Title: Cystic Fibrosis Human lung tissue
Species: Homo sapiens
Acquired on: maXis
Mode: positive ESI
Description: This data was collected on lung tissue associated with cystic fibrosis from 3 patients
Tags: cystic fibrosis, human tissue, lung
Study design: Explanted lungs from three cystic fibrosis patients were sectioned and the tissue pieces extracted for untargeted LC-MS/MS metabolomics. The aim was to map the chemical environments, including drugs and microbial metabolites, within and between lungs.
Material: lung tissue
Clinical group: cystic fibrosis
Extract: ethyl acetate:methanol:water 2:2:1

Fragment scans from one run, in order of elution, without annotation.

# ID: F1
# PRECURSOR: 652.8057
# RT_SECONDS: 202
Mass	rel. int.
129.1018	40.9
130.0923	11.2
147.1118	6.4
209.0916	9.1
226.1170	13.1
227.0642	10.3
244.1310	8.9
258.1466	9.0
259.1469	6.4
276.1547	8.7
277.1326	4.9
332.1212	8.4
344.1210	13.8
447.1487	6.5
516.2142	5.0
544.2001	5.7
545.2055	9.7
585.2813	7.1
587.2470	4.5
652.8058	100.0

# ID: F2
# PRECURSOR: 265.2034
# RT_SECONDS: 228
Mass	rel. int.
112.1117	2.2
198.1558	18.2
206.1715	4.5
207.1615	8.9
214.1685	2.5
215.1769	2.4
235.1724	20.6
244.1789	54.1
256.1974	3.7
265.2028	100.0

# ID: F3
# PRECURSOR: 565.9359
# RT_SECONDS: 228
Mass	rel. int.
102.0563	16.2
129.1016	45.3
130.0857	9.3
133.0835	11.9
147.1178	11.4
167.0849	6.4
170.1134	9.5
209.0874	7.1
213.0849	12.7
226.1168	14.3
240.1335	7.3
243.1353	13.7
244.1329	12.3
245.1295	9.5
262.1311	7.2
332.1309	7.5
344.1180	8.8
387.1600	7.6
409.2064	8.6
410.2022	8.3
411.1869	6.3
456.2130	8.0
537.3083	12.1
544.1995	7.2
559.9312	9.0
564.3482	24.7
565.9373	100.0

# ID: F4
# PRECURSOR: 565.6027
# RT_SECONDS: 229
Mass	rel. int.
129.1014	43.2
130.0520	6.8
130.0843	8.6
136.0749	5.9
147.1130	7.7
209.0939	7.4
213.0823	10.1
215.1398	7.4
217.0755	8.2
219.0774	6.9
225.1253	6.9
226.1186	9.2
226.1537	8.7
240.1351	8.1
241.1392	6.1
243.1324	5.6
244.1257	16.4
344.1272	5.4
345.1280	5.3
346.1175	6.9
355.1675	7.1
373.1739	5.6
405.2186	8.7
409.2140	5.4
520.2757	10.3
537.3039	8.3
547.3414	10.6
565.6046	100.0

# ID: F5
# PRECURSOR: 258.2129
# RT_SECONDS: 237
Mass	rel. int.
98.1000	4.9
100.1115	8.1
249.2069	14.4
258.2132	100.0

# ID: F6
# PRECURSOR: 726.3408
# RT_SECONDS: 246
Mass	rel. int.
129.1024	37.9
215.1416	7.3
226.1154	10.5
227.0673	6.9
240.1350	6.1
244.1265	13.1
268.1414	5.7
277.1524	6.9
294.1794	11.7
344.1367	11.0
399.1935	6.0
423.2243	7.2
447.1539	7.3
544.2034	12.5
726.3402	100.0

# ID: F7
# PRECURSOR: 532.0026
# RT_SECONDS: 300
Mass	rel. int.
143.0816	100.0
160.0409	22.6
302.1145	10.4
359.1334	10.2
518.1686	23.6
519.1719	5.1

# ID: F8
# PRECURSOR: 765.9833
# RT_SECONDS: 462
Mass	rel. int.
104.1078	11.8
146.9845	9.2
459.2413	30.7
460.2491	13.2
518.3192	100.0
519.3238	27.6
520.3226	6.3
521.3279	6.8
763.4846	5.3

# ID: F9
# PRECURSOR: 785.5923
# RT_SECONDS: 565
Mass	rel. int.
124.9962	6.0
146.9843	9.2
184.0744	100.0
781.5591	7.4
782.5641	18.8
783.5650	12.2
785.5922	17.0

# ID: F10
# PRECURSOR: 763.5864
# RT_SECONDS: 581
Mass	rel. int.
124.9976	6.1
184.0716	100.0
185.0742	14.7
186.0731	11.7
759.5684	15.2
760.5687	20.1
761.5757	5.5

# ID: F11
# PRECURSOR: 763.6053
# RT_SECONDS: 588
Mass	rel. int.
125.0005	9.1
184.0731	100.0
185.0764	21.6
759.5714	25.3
760.5778	22.3
761.5844	5.7

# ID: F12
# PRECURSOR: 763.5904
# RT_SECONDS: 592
Mass	rel. int.
124.9979	4.1
184.0723	100.0
185.0747	14.2
186.0763	5.7
759.5699	22.4
760.5750	16.8
761.5764	6.3

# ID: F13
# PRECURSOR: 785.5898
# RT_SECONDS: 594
Mass	rel. int.
124.9995	4.9
184.0739	100.0
185.0752	7.2
781.5522	4.2
782.5654	9.1
783.5667	5.2
785.5868	11.0

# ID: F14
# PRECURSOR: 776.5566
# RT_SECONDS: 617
Mass	rel. int.
146.9821	100.0
184.0740	33.0
575.5043	55.0
597.4888	46.2
721.4814	24.4
754.5403	13.0
774.6273	22.7
776.5679	30.4

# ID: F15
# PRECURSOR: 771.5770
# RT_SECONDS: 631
Mass	rel. int.
125.0015	13.9
184.0717	100.0
185.0751	5.9
341.2977	17.0
342.3026	6.8
575.5100	5.2
627.5295	23.4
628.5381	23.1
754.5307	4.2
758.5731	5.2
767.5752	15.9
768.5588	14.2
769.5635	9.0

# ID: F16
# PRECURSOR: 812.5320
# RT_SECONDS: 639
Mass	rel. int.
124.9984	6.4
146.9819	16.3
184.0739	100.0
185.0771	5.8
341.3094	5.1
349.2150	4.4
627.5356	6.5
755.4987	4.1
808.5869	16.9
809.5928	14.3
810.5931	10.6

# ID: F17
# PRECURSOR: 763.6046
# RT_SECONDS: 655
Mass	rel. int.
184.0732	100.0
185.0763	11.5
186.0766	6.7
759.5711	30.1
760.5751	16.4
761.5803	5.6

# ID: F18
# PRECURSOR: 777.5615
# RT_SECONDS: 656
Mass	rel. int.
124.9961	18.6
146.9818	100.0
184.0723	62.7
385.2769	20.6
465.2314	13.1
575.5090	34.4
576.5063	25.8
597.4936	34.7
721.4795	19.7
774.5665	15.7
775.5295	21.0
775.6343	13.1

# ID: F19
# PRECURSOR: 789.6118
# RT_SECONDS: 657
Mass	rel. int.
124.9997	5.7
184.0737	100.0
185.0754	11.3
785.5934	22.8
786.5934	11.8
787.6020	4.1

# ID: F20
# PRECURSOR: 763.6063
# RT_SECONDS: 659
Mass	rel. int.
184.0735	100.0
185.0769	11.5
759.5746	24.2
760.5728	15.4
761.5820	7.0

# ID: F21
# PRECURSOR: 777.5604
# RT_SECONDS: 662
Mass	rel. int.
146.9799	81.1
184.0720	100.0
502.3207	14.0
575.5001	34.7
576.5003	11.9
597.4845	57.2
635.5322	13.5
721.4775	20.4
774.5412	12.4
774.6239	24.7
775.5499	14.5
775.6453	11.9
777.5548	13.9

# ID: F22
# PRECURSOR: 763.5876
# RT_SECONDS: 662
Mass	rel. int.
124.9980	6.8
184.0734	100.0
185.0750	13.8
759.5717	16.0
760.5779	19.2
761.5754	5.6

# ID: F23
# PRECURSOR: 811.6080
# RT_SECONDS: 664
Mass	rel. int.
124.9986	7.3
146.9815	5.2
184.0733	100.0
185.0792	9.4
207.9966	4.4
807.5637	7.1
808.5884	13.2
809.5959	9.4
811.6062	17.4

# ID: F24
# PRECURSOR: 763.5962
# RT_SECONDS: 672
Mass	rel. int.
184.0728	100.0
185.0763	16.1
759.5720	28.5
760.5776	13.0

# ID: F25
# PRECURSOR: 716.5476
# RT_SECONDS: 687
Mass	rel. int.
124.9980	16.0
184.0703	100.0
185.0742	4.5
577.5120	7.6
578.5076	8.5
716.5497	13.1

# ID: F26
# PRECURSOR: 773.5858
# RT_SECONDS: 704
Mass	rel. int.
124.9956	5.0
184.0716	100.0
185.0758	10.5
186.0762	8.6
769.5866	24.1
770.5898	16.9
771.5857	4.6
773.5809	10.9

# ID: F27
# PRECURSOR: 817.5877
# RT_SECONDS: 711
Mass	rel. int.
146.9820	5.8
184.0729	100.0
185.0730	9.5
337.2753	6.2
338.2800	6.8
363.2949	4.6
457.2259	4.8
629.5436	6.0
630.5596	8.9
813.6173	4.7
813.6922	6.4
814.6497	6.6
814.6959	7.3
815.4857	4.8
817.5801	12.9

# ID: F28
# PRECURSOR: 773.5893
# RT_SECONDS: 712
Mass	rel. int.
125.0005	6.0
184.0729	100.0
185.0778	10.3
186.0777	4.1
769.5894	11.5
770.5991	5.7
771.5933	6.7
773.5881	15.3

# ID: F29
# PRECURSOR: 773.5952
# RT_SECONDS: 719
Mass	rel. int.
184.0746	100.0
185.0768	11.4
769.6058	4.2
770.6072	8.6
771.6028	7.8
773.5922	9.7

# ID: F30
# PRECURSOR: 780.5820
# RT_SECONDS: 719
Mass	rel. int.
125.0016	5.9
184.0738	100.0
185.0805	4.7
186.0778	5.0
387.2921	6.8
597.4863	4.7
776.5369	4.7
777.5221	5.4
778.5435	20.1
780.5930	13.1

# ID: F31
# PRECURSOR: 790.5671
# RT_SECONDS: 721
Mass	rel. int.
184.0735	100.0
185.0762	6.9
335.2578	4.2
337.2715	17.6
339.2856	5.7
605.5441	7.6
734.5731	5.2
788.6089	4.5

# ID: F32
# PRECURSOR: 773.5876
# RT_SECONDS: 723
Mass	rel. int.
184.0728	100.0
185.0746	15.8
769.5934	7.8
770.6027	15.4
771.6033	15.6
773.5897	8.0

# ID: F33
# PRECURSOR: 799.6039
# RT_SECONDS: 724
Mass	rel. int.
124.9989	5.3
184.0720	100.0
185.0757	8.2
795.6021	11.7
796.5314	5.6
796.6084	11.0
797.6042	4.3

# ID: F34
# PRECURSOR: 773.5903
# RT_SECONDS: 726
Mass	rel. int.
124.9997	7.3
184.0725	100.0
185.0757	11.5
769.6019	5.6
770.6034	31.1
771.6025	17.1
773.5906	13.0

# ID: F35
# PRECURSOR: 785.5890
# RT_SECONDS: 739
Mass	rel. int.
125.0014	6.8
146.9831	9.1
151.1514	8.8
184.0734	100.0
185.0767	15.3
313.2730	18.6
337.2695	12.8
339.2861	10.2
367.2968	6.3
599.5040	42.7
600.5070	17.1
734.5589	8.3
757.5421	7.1
781.5691	6.5
782.5625	35.0
783.5610	18.7
785.5807	15.1

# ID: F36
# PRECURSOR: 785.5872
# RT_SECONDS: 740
Mass	rel. int.
146.9802	7.6
184.0731	100.0
185.0754	13.5
239.2377	7.0
313.2717	23.3
367.2863	7.8
599.4999	68.0
600.5016	6.8
724.4841	7.1
781.5639	7.0
782.5649	29.0
783.5821	7.5
785.5808	17.1

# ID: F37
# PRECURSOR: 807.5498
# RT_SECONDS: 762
Mass	rel. int.
124.9995	4.9
184.0733	100.0
185.0742	5.3

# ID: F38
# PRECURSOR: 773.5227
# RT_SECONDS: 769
Mass	rel. int.
104.1015	8.9
146.9801	7.3
176.9870	6.0
184.0718	100.0
185.0775	16.7
186.0782	7.0
339.2888	14.3
629.5344	5.5
770.4845	6.0
770.5919	8.1
771.5084	8.4
771.6010	17.3

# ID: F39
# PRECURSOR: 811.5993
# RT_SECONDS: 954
Mass	rel. int.
125.0004	6.4
184.0723	100.0
185.0755	4.3
807.5615	4.2
808.5815	11.4
811.6014	18.9

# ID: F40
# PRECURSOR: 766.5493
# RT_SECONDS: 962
Mass	rel. int.
124.9991	9.6
146.9826	5.2
184.0719	100.0
185.0758	23.2
186.0767	15.9
577.5136	10.3
578.5237	12.1
762.5919	12.8
763.5941	11.2
764.5566	14.9

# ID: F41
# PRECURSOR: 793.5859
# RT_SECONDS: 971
Mass	rel. int.
124.9994	6.8
146.9800	8.7
184.0724	100.0
185.0716	10.1
603.5289	10.8
604.5513	7.2
605.5227	7.2
621.4868	6.9
782.5588	12.5
783.5620	5.9
786.5900	6.2
790.5678	6.2
791.5648	9.2
793.5837	15.5

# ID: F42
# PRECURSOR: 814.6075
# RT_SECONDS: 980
Mass	rel. int.
124.9986	4.4
184.0730	100.0
185.0754	26.4
186.0763	5.2
810.5972	14.6
811.6025	6.0
812.6036	14.7

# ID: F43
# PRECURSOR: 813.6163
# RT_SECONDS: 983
Mass	rel. int.
184.0729	100.0
185.0757	23.6
186.0776	5.6
809.5879	25.0
810.5936	19.7
811.5956	12.9
813.6266	4.9

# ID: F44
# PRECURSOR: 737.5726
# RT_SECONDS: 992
Mass	rel. int.
125.0001	5.4
184.0725	100.0
185.0748	9.9
733.5539	7.0
734.5624	25.1
735.5676	24.0

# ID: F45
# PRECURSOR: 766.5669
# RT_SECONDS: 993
Mass	rel. int.
146.9818	13.1
184.0714	100.0
185.0747	10.7
186.0763	6.9
577.5096	13.3
627.5237	13.1
706.5307	20.3
707.5436	13.5
728.5129	5.1
762.5872	22.7
763.5845	8.3
766.5738	21.0

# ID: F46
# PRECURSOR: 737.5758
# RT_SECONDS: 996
Mass	rel. int.
184.0727	100.0
185.0763	15.0
186.0770	5.5
733.5525	10.8
734.5638	28.3
735.5692	17.6

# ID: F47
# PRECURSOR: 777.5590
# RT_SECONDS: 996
Mass	rel. int.
125.0006	12.3
184.0721	100.0
774.5577	4.8
774.6284	7.2

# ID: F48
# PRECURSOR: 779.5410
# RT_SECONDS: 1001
Mass	rel. int.
184.0733	100.0

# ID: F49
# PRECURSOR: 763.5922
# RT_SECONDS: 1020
Mass	rel. int.
124.9994	4.3
184.0740	100.0
185.0762	10.7
759.5728	7.3
760.5861	19.2
761.5927	17.3

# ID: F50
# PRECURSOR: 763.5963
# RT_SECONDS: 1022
Mass	rel. int.
184.0741	100.0
185.0751	9.1
759.5766	12.5
760.5854	29.6
761.5884	16.4

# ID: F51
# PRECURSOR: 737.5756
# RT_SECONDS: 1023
Mass	rel. int.
184.0743	100.0
185.0763	15.2
733.5585	25.9
734.5675	32.2
735.5739	19.3

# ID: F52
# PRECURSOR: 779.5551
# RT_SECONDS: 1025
Mass	rel. int.
146.9824	13.7
184.0736	100.0
185.0750	4.2
597.4841	10.5
598.4889	4.2
721.4771	7.1
